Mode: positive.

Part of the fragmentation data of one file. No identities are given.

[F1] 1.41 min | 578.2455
strong (>30%): 152.0568
medium (5-30%): 416.1933 578.2434

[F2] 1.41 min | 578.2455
strong (>30%): 92.0282 152.0571
medium (5-30%): 578.2444

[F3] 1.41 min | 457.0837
strong (>30%): 379.0699
medium (5-30%): 235.0283

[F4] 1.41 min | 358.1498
strong (>30%): 358.1497
medium (5-30%): 251.1253

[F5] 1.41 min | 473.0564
strong (>30%): 274.2010 358.1497 473.0565
medium (5-30%): 251.1253 362.1452

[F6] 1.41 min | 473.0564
strong (>30%): 395.0412

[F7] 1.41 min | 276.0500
strong (>30%): 276.0500

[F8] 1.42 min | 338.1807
strong (>30%): 257.1494 338.1808

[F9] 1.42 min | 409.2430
strong (>30%): 409.2430

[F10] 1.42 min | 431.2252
strong (>30%): 431.2250

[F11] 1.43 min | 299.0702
strong (>30%): 61.0112 91.0542
medium (5-30%): 193.9631 197.9742 220.9166 260.0631

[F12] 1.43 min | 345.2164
strong (>30%): 311.1752 341.1855 345.2165
medium (5-30%): 312.1784 342.1887
weak (<5%): 343.1933

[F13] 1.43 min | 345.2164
strong (>30%): 345.2170
medium (5-30%): 110.0963 138.1276 327.2061
weak (<5%): 82.0654

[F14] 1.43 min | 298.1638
strong (>30%): 298.1638

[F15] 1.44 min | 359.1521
strong (>30%): 359.1522

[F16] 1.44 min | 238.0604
strong (>30%): 238.0604

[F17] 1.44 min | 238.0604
strong (>30%): 79.0218 192.9620 193.9698

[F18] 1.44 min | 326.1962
strong (>30%): 92.0256 326.1962

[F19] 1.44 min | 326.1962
strong (>30%): 326.1949

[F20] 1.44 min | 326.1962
strong (>30%): 326.1960
medium (5-30%): 92.0285

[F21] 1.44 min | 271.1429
strong (>30%): 271.1430

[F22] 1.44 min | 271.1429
strong (>30%): 185.1068 271.1432
medium (5-30%): 62.0188 87.0441 92.0287

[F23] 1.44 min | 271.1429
strong (>30%): 185.1070 271.1434
medium (5-30%): 62.0189 87.0441

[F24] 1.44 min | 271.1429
strong (>30%): 62.0191 92.0279 185.1070 271.1432

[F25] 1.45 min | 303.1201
strong (>30%): 303.1202

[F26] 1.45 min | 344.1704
strong (>30%): 344.1704

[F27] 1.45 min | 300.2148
strong (>30%): 299.2115
medium (5-30%): 300.2148

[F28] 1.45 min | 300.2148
strong (>30%): 130.0650 300.2148
medium (5-30%): 131.0685
weak (<5%): 92.0255 110.0965 170.1546 171.1570

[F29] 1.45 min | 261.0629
strong (>30%): 222.0560 261.0629

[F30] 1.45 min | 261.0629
strong (>30%): 79.0217 147.0804 154.9470 172.9575 192.0543 192.9620 193.9699 196.9570 237.9600
medium (5-30%): 134.9565 183.0495 200.9532 222.0560
